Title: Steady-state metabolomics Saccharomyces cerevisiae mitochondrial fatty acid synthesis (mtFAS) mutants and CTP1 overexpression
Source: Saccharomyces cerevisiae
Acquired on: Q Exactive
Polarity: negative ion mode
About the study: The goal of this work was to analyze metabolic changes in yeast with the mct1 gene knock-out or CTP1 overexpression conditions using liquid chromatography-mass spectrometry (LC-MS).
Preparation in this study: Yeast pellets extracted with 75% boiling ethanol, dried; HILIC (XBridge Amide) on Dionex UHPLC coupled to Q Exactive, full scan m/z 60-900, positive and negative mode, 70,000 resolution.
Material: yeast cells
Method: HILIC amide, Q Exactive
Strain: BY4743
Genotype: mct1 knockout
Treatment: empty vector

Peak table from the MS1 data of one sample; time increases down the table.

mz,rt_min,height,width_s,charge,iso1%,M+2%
465.145,2.12,1.8e6,3,-,-,-
176.083,2.12,3.7e6,19,-,-,-
149.072,2.12,1.8e6,14,-,-,-
698.397,2.12,1.5e6,3,-,-,-
179.094,2.12,1.3e6,12,-,-,-
115.077,2.13,2.3e6,3,-,-,-
226.007,2.13,3.3e6,4,-,-,-
227.005,2.13,2.0e6,4,-,-,-
632.430,2.13,1.8e6,6,-,-,-
771.530,2.14,9.7e6,3,1,44,16
788.545,2.14,9.0e6,3,1,51,12
686.477,2.14,5.4e6,4,1,49,27
774.529,2.14,4.7e6,3,1,61,-
697.393,2.14,3.8e6,4,-,-,-
689.452,2.14,2.4e6,3,1,35,-
706.466,2.14,2.2e6,2,1,38,-
480.310,2.14,2.1e6,3,1,44,-
604.399,2.14,2.0e6,3,-,-,-
734.498,2.14,1.7e6,2,-,-,-
717.482,2.14,1.5e6,3,-,-,-
82.041,2.15,3.5e6,2,-,-,-
121.030,2.15,2.7e6,6,-,-,-
134.895,2.15,2.4e6,2,-,-,-
325.115,2.15,1.7e6,6,-,-,-
217.109,2.15,1.8e6,13,-,-,-
163.052,2.15,1.5e6,13,-,-,-
98.025,2.17,2.3e6,20,-,-,-
192.078,2.17,1.8e6,12,-,-,-
82.041,2.18,3.5e6,1,-,-,-
178.062,2.18,2.8e6,14,-,-,-
188.083,2.18,2.3e6,12,-,-,-
166.062,2.18,2.3e6,18,-,-,-
190.062,2.18,2.2e6,22,-,-,-
151.051,2.18,2.1e6,14,-,-,-
139.052,2.18,2.1e6,12,-,-,-
180.078,2.18,1.9e6,18,-,-,-
186.067,2.18,1.8e6,19,-,-,-
219.089,2.18,1.8e6,13,-,-,-
193.073,2.18,1.6e6,11,-,-,-
154.062,2.18,1.6e6,3,-,-,-
207.089,2.18,1.5e6,12,-,-,-
597.305,2.18,7.7e6,5,1,38,10
496.269,2.18,5.2e6,5,1,24,-
567.350,2.18,3.6e6,4,-,-,-
435.251,2.18,2.8e6,4,1,28,-
492.309,2.18,2.5e6,5,1,27,-
618.308,2.18,1.6e6,3,-,-,-
582.341,2.18,1.5e6,4,1,47,-
464.278,2.20,6.7e6,5,1,28,-
640.347,2.20,2.2e6,5,-,-,-
124.041,2.21,1.5e6,21,-,-,-
82.041,2.21,3.0e6,1,-,-,-
554.346,2.21,2.1e6,2,-,-,-
537.331,2.22,2.2e6,2,-,-,-
204.078,2.22,1.4e6,13,-,-,-
101.000,2.22,1.6e6,3,-,-,-
85.030,2.22,1.6e6,8,-,-,-
452.279,2.23,5.6e6,6,1,26,-
144.046,2.23,3.1e6,3,-,-,-
141.067,2.23,1.4e6,12,-,-,-
82.030,2.24,5.8e6,3,-,-,-
117.046,2.24,3.0e6,22,-,-,-
92.034,2.24,1.9e6,23,-,-,-
344.143,2.24,1.4e6,7,-,-,-
97.041,2.25,5.7e6,18,-,-,-
135.057,2.25,5.2e6,20,-,-,-
82.041,2.25,3.6e6,3,-,-,-
93.046,2.25,1.9e6,14,-,-,-
150.067,2.25,1.0e7,23,-,-,-
81.046,2.25,3.5e6,1,-,-,-
554.310,2.26,4.5e6,4,1,38,-
519.320,2.26,3.4e6,6,-,-,-
590.277,2.26,3.3e6,7,1,30,-
558.331,2.26,2.6e6,7,-,-,-
407.220,2.26,9.0e6,7,1,19,-
480.299,2.26,3.2e6,7,-,-,-
943.580,2.26,2.1e6,5,1,53,-
433.236,2.26,1.4e6,8,-,-,-
227.094,2.27,1.4e6,24,-,-,-
572.292,2.27,4.7e6,8,-,-,-
174.067,2.27,4.5e6,25,-,-,-
82.041,2.27,3.8e6,2,-,-,-
147.057,2.27,2.5e6,18,-,-,-
94.030,2.27,2.1e6,27,-,-,-
452.267,2.27,2.1e6,4,-,-,-
134.895,2.28,3.0e6,2,-,-,-
144.046,2.28,2.0e6,4,-,-,-
540.317,2.29,2.6e6,6,-,-,-
569.273,2.30,1.0e7,7,1,32,-
612.315,2.30,4.4e6,6,1,30,-
537.320,2.30,3.8e6,7,-,-,-
529.289,2.30,1.4e6,6,-,-,-
82.030,2.31,4.8e6,2,-,-,-
124.015,2.31,2.2e6,3,-,-,-
81.046,2.31,3.9e6,4,-,-,-
91.034,2.31,2.3e6,19,-,-,-
273.089,2.32,7.1e6,12,-,-,-
164.065,2.32,3.7e6,11,-,-,-
424.247,2.32,3.1e6,6,-,-,-
528.286,2.32,3.9e6,8,-,-,-
85.030,2.32,1.4e6,7,-,-,-
134.895,2.32,4.3e6,1,-,-,-
101.025,2.33,2.7e6,13,-,-,-
357.155,2.34,3.9e6,10,-,-,-
277.122,2.34,2.1e6,10,-,-,-
526.315,2.34,1.7e6,5,-,-,-
509.300,2.34,1.6e6,6,-,-,-
82.041,2.34,4.6e6,3,-,-,-
81.046,2.35,4.1e6,6,-,-,-
119.049,2.35,1.9e6,3,-,-,-
120.061,2.35,1.7e6,5,-,-,-
160.088,2.35,1.3e6,9,-,-,-
82.030,2.35,5.2e6,3,-,-,-
134.895,2.36,1.0e7,2,-,-,-
343.140,2.36,7.3e6,11,-,-,-
340.140,2.36,5.0e6,2,-,-,-
333.111,2.36,4.2e6,2,-,-,-
241.073,2.37,3.7e6,16,-,-,-
134.073,2.38,3.9e6,19,-,-,-
138.067,2.38,3.7e6,29,-,-,-
165.078,2.38,2.3e6,8,-,-,-
122.073,2.38,1.7e6,8,-,-,-
175.099,2.38,1.5e6,5,-,-,-
150.067,2.38,1.0e7,5,-,-,-
82.030,2.39,5.9e6,3,-,-,-
121.028,2.39,2.6e6,1,-,-,-
103.031,2.39,1.4e6,7,-,-,-
576.342,2.39,1.4e6,11,-,-,-
145.016,2.39,1.4e6,2,-,-,-
92.029,2.39,1.4e6,4,-,-,-
150.067,2.40,8.6e6,4,-,-,-
110.073,2.41,1.8e6,6,-,-,-
96.057,2.42,6.2e6,8,-,-,-
271.228,2.42,3.2e6,5,1,23,-
333.111,2.43,2.0e6,4,1,30,39
202.110,2.43,1.4e6,4,-,-,-
82.041,2.43,5.6e6,6,-,-,-
214.110,2.43,2.1e6,5,-,-,-
226.110,2.43,2.0e6,8,-,-,-
253.121,2.43,1.9e6,5,-,-,-
283.264,2.43,1.8e6,3,-,-,-
149.083,2.43,1.7e6,4,-,-,-
241.121,2.43,1.6e6,4,-,-,-
151.026,2.44,1.5e6,2,-,-,-
124.015,2.47,2.4e6,2,-,-,-
130.029,2.47,1.7e6,2,-,-,-
142.016,2.47,1.6e6,7,-,-,-
538.315,2.48,4.7e6,1,-,-,-
255.233,2.48,3.8e6,2,-,-,-
131.072,2.48,3.1e6,2,-,-,-
569.273,2.48,2.6e6,5,-,-,-
121.030,2.48,2.4e6,4,-,-,-
80.917,2.48,2.0e6,3,-,-,-
150.067,2.48,6.6e6,9,-,-,-
82.041,2.48,6.3e6,2,-,-,-
106.038,2.48,5.9e6,2,-,-,-
204.089,2.48,4.3e6,8,-,-,-
137.036,2.48,3.5e6,6,-,-,-
343.140,2.48,3.0e6,3,-,-,-
215.105,2.48,2.4e6,2,-,-,-
110.073,2.48,2.3e6,1,-,-,-
242.068,2.48,1.8e6,7,-,-,-
93.021,2.48,1.7e6,2,-,-,-
283.264,2.48,1.7e6,4,-,-,-
325.115,2.48,1.5e6,2,-,-,-
256.084,2.48,1.3e6,2,-,-,-
143.108,2.49,4.7e6,2,-,-,-
108.057,2.49,4.1e6,2,-,-,-
81.046,2.49,3.4e6,3,-,-,-
333.111,2.49,2.8e6,1,-,-,-
173.058,2.49,2.5e6,1,-,-,-
94.041,2.49,2.2e6,10,-,-,-
78.919,2.49,2.1e6,3,-,-,-
281.248,2.49,1.8e6,2,-,-,-
134.047,2.49,1.6e6,4,-,-,-
101.000,2.50,2.1e6,4,-,-,-
108.021,2.51,6.6e6,7,-,-,-
116.051,2.52,1.9e6,9,-,-,-
113.000,2.52,1.3e6,7,-,-,-
536.319,2.53,2.8e6,3,-,-,-
90.013,2.53,1.9e6,3,-,-,-
117.029,2.53,1.6e6,7,-,-,-
157.016,2.53,1.3e6,7,-,-,-
207.042,2.53,1.3e6,6,-,-,-
82.041,2.54,5.2e6,3,-,-,-
133.016,2.54,2.4e6,2,-,-,-
128.026,2.54,1.4e6,6,-,-,-
121.028,2.54,4.7e6,4,-,-,-
106.046,2.54,3.2e6,7,-,-,-
122.056,2.54,2.5e6,18,-,-,-
114.010,2.54,2.2e6,2,-,-,-
147.040,2.54,1.6e6,7,-,-,-
122.040,2.54,1.4e6,7,-,-,-
82.041,2.55,4.7e6,1,-,-,-
552.331,2.56,5.7e6,1,-,-,-
274.075,2.56,5.3e6,5,-,-,-
273.089,2.56,2.7e6,3,-,-,-
134.047,2.56,2.3e6,3,-,-,-
230.086,2.56,2.0e6,9,-,-,-
306.111,2.56,1.6e6,5,-,-,-
